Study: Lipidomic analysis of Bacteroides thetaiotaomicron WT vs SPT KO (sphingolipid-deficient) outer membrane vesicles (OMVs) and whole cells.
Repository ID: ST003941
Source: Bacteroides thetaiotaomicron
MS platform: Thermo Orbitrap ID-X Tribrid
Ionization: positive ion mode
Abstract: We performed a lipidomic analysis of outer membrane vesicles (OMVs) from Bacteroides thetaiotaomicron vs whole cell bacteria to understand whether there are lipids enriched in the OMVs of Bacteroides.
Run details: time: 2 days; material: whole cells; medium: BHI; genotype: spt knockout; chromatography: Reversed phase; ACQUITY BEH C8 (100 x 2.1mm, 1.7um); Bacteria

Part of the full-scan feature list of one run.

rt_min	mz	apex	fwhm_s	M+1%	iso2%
13.58	640.816	5.4e4	10	-	-
13.58	682.795	5.0e4	4	-	-
13.59	234.950	2.2e5	130	-	-
13.59	802.737	2.1e5	39	28	-
13.59	816.752	1.9e5	35	-	-
13.59	444.888	8.7e4	55	-	-
13.59	860.733	6.2e4	4	-	-
13.59	719.798	5.8e4	3	-	-
13.59	286.898	5.4e4	29	-	-
13.59	724.785	5.3e4	7	-	-
13.59	498.859	5.1e4	4	-	-
13.59	555.846	5.0e4	5	-	-
13.60	232.928	2.3e5	11	-	-
13.60	734.749	1.4e5	31	-	-
13.60	592.808	1.3e5	49	-	-
13.60	475.837	7.6e4	27	-	-
13.60	872.755	6.8e4	4	-	-
13.60	503.868	6.8e4	39	-	-
13.60	757.757	5.6e4	15	-	-
13.60	894.722	4.9e4	3	-	-
13.60	376.902	3.2e5	49	-	-
13.60	675.787	1.2e5	16	45	-
13.60	727.767	1.0e5	13	-	-
13.60	416.856	8.2e4	41	-	-
13.60	503.268	5.4e4	12	-	-
13.60	652.516	5.2e4	2	-	-
13.61	678.796	3.2e5	52	-	-
13.61	424.363	8.0e4	32	-	-
13.61	481.854	8.0e4	44	-	-
13.61	1014.696	7.8e4	19	-	-
13.61	468.390	7.7e4	68	-	-
13.61	607.800	6.2e4	30	-	-
13.61	677.786	5.9e4	5	-	-
13.61	1006.699	5.5e4	11	-	-
13.61	960.724	5.4e4	4	-	-
13.61	959.706	5.1e4	7	-	-
13.62	443.304	2.2e5	111	-	-
13.62	613.817	1.1e5	23	-	-
13.62	492.842	1.0e5	31	-	-
13.62	762.780	1.0e5	23	-	-
13.62	617.816	9.8e4	16	-	-
13.62	662.788	9.6e4	20	-	-
13.62	421.233	9.4e4	8	-	-
13.62	743.775	9.1e4	12	-	-
13.62	644.857	7.4e4	40	-	-
13.62	712.790	6.9e4	12	-	-
13.62	798.763	6.6e4	7	-	-
13.62	745.774	5.3e4	8	-	-
13.62	562.854	3.3e5	73	-	-
13.62	256.906	2.5e5	298	-	-
13.62	282.204	2.0e5	284	-	-
13.62	673.782	6.0e4	22	-	-
13.62	676.790	5.3e4	5	-	-
13.62	512.416	5.0e4	20	-	-
13.63	646.780	2.5e5	84	-	-
13.63	557.840	9.2e4	40	-	-
13.63	236.072	8.3e4	55	-	-
13.63	526.431	7.7e4	145	-	-
13.63	622.801	7.5e4	10	-	-
13.63	600.817	7.1e4	28	-	-
13.63	804.768	6.1e4	2	-	-
13.63	758.777	6.0e4	5	-	-
13.63	276.946	5.6e4	11	-	-
13.63	572.828	5.3e4	4	-	-
13.64	754.782	2.5e5	46	-	-
13.64	362.885	2.3e5	37	-	-
13.64	545.830	1.4e5	20	-	-
13.64	579.823	1.2e5	20	-	-
13.64	709.781	9.8e4	34	-	-
13.64	932.695	9.3e4	7	-	-
13.64	549.829	9.2e4	7	-	-
13.64	373.910	9.0e4	41	-	-
13.64	741.770	7.5e4	20	-	-
13.64	770.772	5.4e4	4	-	-
13.64	952.728	4.8e4	5	-	-
13.64	829.748	6.7e4	14	-	-
13.64	698.828	5.4e4	19	-	-
13.64	559.845	4.9e4	2	-	-
13.65	318.876	2.9e5	161	-	-
13.65	586.831	9.4e4	20	-	-
13.65	672.829	6.8e4	13	-	-
13.65	605.794	5.6e4	5	-	-
13.65	687.798	5.5e4	6	-	-
13.65	864.758	5.4e4	9	-	-
13.65	616.825	1.8e5	55	-	-
13.65	751.769	5.1e4	9	-	-
13.66	413.866	1.0e5	29	-	-
13.66	717.776	6.4e4	4	-	-
13.66	579.844	5.0e4	6	-	-
13.66	944.729	4.9e4	4	-	-
13.67	566.824	8.1e4	35	-	-
13.67	528.842	6.1e4	6	-	-
13.67	1068.669	5.3e4	4	-	-
13.67	794.746	4.8e4	3	-	-
13.67	529.822	4.8e4	3	-	-
13.67	559.811	7.6e4	94	-	-
13.67	275.164	7.2e4	42	-	-
13.67	681.805	6.1e4	7	-	-
13.67	683.782	5.1e4	5	-	-
13.67	732.775	5.0e4	4	-	-
13.67	809.757	4.9e4	3	-	-
13.68	665.796	9.2e4	7	-	-
13.68	777.769	5.7e4	10	-	-
13.68	980.699	5.0e4	7	-	-
13.69	516.822	3.0e5	138	-	-
13.69	876.741	1.1e5	9	-	-
13.69	824.742	5.7e4	10	-	-
13.69	653.298	4.9e4	5	-	-
13.69	351.896	6.7e4	42	-	-
13.69	688.767	5.8e4	10	-	-
13.71	882.758	4.9e4	4	-	-
13.71	652.797	2.2e5	150	-	-
13.71	604.842	8.1e4	85	-	-
13.71	622.800	5.0e4	5	-	-
13.71	659.805	5.0e4	3	-	-
13.72	290.925	9.9e4	42	-	-
13.72	695.786	6.1e4	13	-	-
13.72	770.775	5.4e4	7	-	-
13.73	466.871	8.2e4	50	-	-
13.73	354.885	5.3e4	37	-	-
13.73	733.783	5.5e4	4	-	-
13.74	658.814	1.1e5	27	-	-
13.74	926.728	5.0e4	3	-	-
13.75	788.772	8.6e4	61	-	-
13.75	528.856	5.6e4	15	-	-
13.75	684.813	9.0e4	33	-	-
13.75	680.481	4.9e4	27	-	-
13.75	655.965	4.8e4	17	-	-
13.76	232.928	1.4e5	13	-	-
13.76	825.744	5.0e4	15	-	-
13.76	694.784	6.2e4	7	-	-
13.77	486.867	2.1e5	85	-	-
13.77	782.755	1.6e5	98	-	-
13.77	289.925	6.6e4	56	-	-
13.77	381.298	6.4e4	57	-	-
13.78	454.851	3.5e5	201	-	-
13.78	262.923	6.6e4	30	-	-
13.78	626.797	5.6e4	14	-	-
13.78	814.770	5.4e4	8	-	-
13.78	322.898	8.2e4	25	-	-
13.78	534.859	5.5e4	20	-	-
13.78	483.409	4.9e4	15	-	-
13.79	554.855	7.9e4	37	-	-
13.79	390.885	5.6e4	23	-	-
13.79	260.927	5.0e4	16	-	-
13.80	601.799	6.0e4	20	-	-
13.80	686.439	5.6e4	31	-	-
13.81	619.304	5.4e4	3	-	-
13.82	497.841	1.2e5	42	-	-
13.83	496.839	7.5e4	18	-	-
13.83	254.910	6.3e4	36	-	-
13.84	565.828	7.1e4	14	-	-
13.86	434.335	7.5e4	172	-	-
13.86	298.894	5.0e4	22	-	-
13.88	367.883	8.9e4	29	-	-
13.89	305.912	6.8e4	22	-	-
13.90	435.870	9.3e4	20	-	-
13.91	539.829	5.7e4	23	-	-
13.92	409.871	5.2e4	16	-	-
13.94	669.787	5.3e4	11	-	-
13.94	1293.954	5.0e4	22	-	-
13.98	341.883	5.2e4	24	-	-
13.98	471.841	1.0e5	22	-	-
14.03	1288.999	1.2e5	18	67	-
14.03	1278.353	1.2e5	8	79	50
14.03	1272.976	1.0e5	26	-	-
14.04	1274.983	7.6e4	21	-	-
14.04	1276.353	9.5e4	6	119	-
14.04	1307.970	7.4e4	12	79	-
14.05	1271.973	1.2e5	27	-	-
14.05	1323.935	8.6e4	12	-	-
14.06	662.471	7.4e4	10	34	-
14.06	1243.941	5.0e4	28	-	-
14.07	1304.018	1.5e5	12	-	-
14.07	273.896	5.0e4	21	-	-
14.08	1285.988	2.5e5	13	95	38
14.08	403.854	9.4e4	27	-	-
14.08	1324.938	7.3e4	10	50	-
14.08	1257.957	8.4e4	26	-	-
14.09	1303.015	1.8e5	11	-	-
14.11	1305.021	7.3e4	11	-	-
14.11	1258.960	5.6e4	23	-	-
14.11	662.973	5.3e4	10	-	-
14.12	429.853	1.3e5	46	-	-
14.12	514.831	4.9e4	15	-	-
14.12	488.831	4.9e4	13	-	-
14.13	299.895	1.0e5	30	-	-
14.13	533.812	6.0e4	27	-	-
14.13	316.885	5.0e4	12	-	-
14.15	446.843	8.7e4	10	-	-
14.19	349.882	4.8e4	8	-	-
14.20	231.908	2.0e5	10	-	-
14.20	263.934	1.7e5	6	-	-
14.20	508.814	9.0e4	6	-	-
14.20	249.918	9.0e4	10	-	-
14.20	280.924	7.3e4	6	-	-
14.20	410.882	5.7e4	4	-	-
14.20	576.801	5.5e4	8	-	-
14.20	245.923	1.0e5	7	-	-
14.20	277.950	6.7e4	6	-	-
14.20	638.772	5.8e4	6	-	-
14.20	457.885	5.0e4	6	-	-
14.20	590.817	4.9e4	6	-	-
14.21	361.866	1.3e5	9	-	-
14.21	393.892	9.4e4	8	-	-
14.21	522.829	6.2e4	4	-	-
14.21	389.897	6.0e4	5	-	-
14.21	407.908	5.6e4	6	-	-
14.22	491.824	2.2e5	8	-	-
14.22	505.839	1.9e5	7	-	-
14.22	375.882	1.4e5	7	-	-
14.22	443.869	1.2e5	9	-	-
14.22	519.855	9.4e4	6	-	-
14.22	635.798	8.5e4	7	-	-
14.22	379.876	6.6e4	8	-	-
14.22	573.827	5.6e4	9	-	-
14.22	1275.987	4.9e4	26	-	-
14.22	621.781	1.2e5	5	-	-
14.22	335.866	5.7e4	12	-	-
14.22	751.740	5.4e4	6	-	-
14.23	465.824	9.8e4	9	-	-
14.23	479.840	7.9e4	7	-	-
14.23	232.928	1.3e5	2	-	-
14.23	274.975	1.2e5	9	-	-
14.23	243.952	5.4e4	9	-	-
14.23	454.851	4.9e4	17	-	-
14.24	386.864	1.3e5	16	-	-
14.24	765.756	5.9e4	6	-	-
14.24	348.869	5.9e4	6	-	-
14.24	404.933	5.8e4	8	-	-
14.24	802.737	5.7e4	5	-	-
14.24	776.738	5.2e4	6	-	-
14.24	478.826	5.1e4	6	-	-
14.25	426.879	3.4e5	8	8	-
14.25	604.792	2.3e5	5	15	-
14.25	556.837	2.0e5	6	-	-
14.25	440.894	1.9e5	9	-	-
14.25	310.936	1.7e5	12	-	-
14.25	570.852	1.1e5	8	-	-
14.25	494.866	6.6e4	8	-	-
14.25	506.858	6.2e4	8	-	-
14.25	595.783	5.7e4	7	-	-
14.25	580.814	5.6e4	5	-	-
14.25	475.837	5.3e4	7	-	-
14.25	330.896	5.0e4	8	-	-
14.25	624.824	4.9e4	4	-	-
14.25	618.807	2.9e5	7	-	-
14.25	542.821	1.6e5	6	-	-
14.25	748.765	1.4e5	6	-	-
14.25	700.810	5.5e4	6	-	-
14.25	202.934	5.3e4	13	-	-
14.26	260.959	3.5e5	10	7	-
14.26	376.902	2.2e5	8	-	-
14.26	256.965	1.5e5	10	-	-
14.26	454.910	6.9e4	9	-	-
14.26	864.707	5.2e4	6	-	-
14.26	530.896	5.2e4	9	-	-
14.26	601.808	5.1e4	5	-	-
14.27	362.886	2.0e5	7	-	-
14.27	578.792	1.7e5	8	-	-
14.27	672.779	9.1e4	6	-	-
14.27	708.750	8.6e4	6	-	-
14.27	400.938	6.3e4	6	-	-
14.27	273.955	6.2e4	9	-	-
14.27	632.793	4.9e4	6	-	-
14.27	390.917	1.5e5	8	-	-
14.27	734.750	1.1e5	5	-	-
14.27	722.766	1.0e5	7	-	-
14.27	686.795	9.6e4	5	-	-
14.27	646.838	6.9e4	7	-	-
14.27	567.814	6.4e4	6	-	-
14.27	878.723	6.0e4	6	-	-
14.27	731.766	5.8e4	5	-	-
14.27	611.799	5.2e4	3	-	-
14.27	697.772	4.9e4	7	-	-
14.28	386.923	2.4e5	9	-	-
14.28	516.822	1.1e5	8	-	-
14.28	762.781	8.1e4	7	-	-
14.28	609.798	5.7e4	6	-	-
14.28	816.753	5.0e4	7	-	-
14.29	516.880	1.8e5	8	19	-
14.29	350.902	8.4e4	14	-	-
14.29	646.780	8.3e4	8	-	-
14.29	318.876	3.5e5	12	-	-
14.29	592.808	2.1e5	8	-	-
14.29	632.823	1.5e5	8	-	-
14.29	660.795	9.0e4	9	-	-
14.29	359.895	7.2e4	8	-	-
14.29	790.753	5.2e4	7	-	-
14.30	530.837	1.5e5	11	-	-
14.30	492.842	7.6e4	8	-	-
14.30	292.877	6.1e4	12	-	-
14.30	736.782	5.8e4	7	-	-
14.30	682.751	5.5e4	8	-	-
14.30	852.724	5.0e4	8	-	-
14.31	566.809	8.6e4	10	-	-
14.31	696.767	7.4e4	8	-	-
14.31	606.824	1.4e5	10	-	-
14.31	674.811	5.6e4	10	-	-
14.32	544.853	8.3e4	13	-	-
14.33	552.793	6.5e4	9	-	-
14.33	490.881	9.7e4	10	-	-
14.33	336.886	6.2e4	12	-	-
14.34	476.866	2.5e5	11	-	-
14.34	346.908	2.1e5	15	-	-
14.35	400.879	1.8e5	18	-	-
14.35	436.851	1.7e5	11	-	-
14.35	540.809	5.3e4	10	-	-
14.35	710.782	5.1e4	7	51	-
14.35	422.835	1.2e5	11	-	-
14.35	504.838	6.2e4	13	-	-
14.35	634.796	5.8e4	10	-	-
14.35	306.893	5.2e4	11	-	-
14.36	450.866	1.1e5	10	-	-
14.36	620.839	6.6e4	10	-	-
14.37	232.928	5.0e4	4	-	-
14.37	580.824	6.4e4	7	-	-
14.39	414.895	1.1e5	15	-	-
14.40	410.851	5.2e4	10	-	-
14.41	468.867	7.1e4	21	-	-
14.41	482.883	6.1e4	15	-	-
14.41	338.909	6.1e4	21	-	-
14.52	278.233	7.1e4	29	-	-
14.52	260.222	5.2e4	31	-	-
14.54	246.206	6.6e4	36	20	-
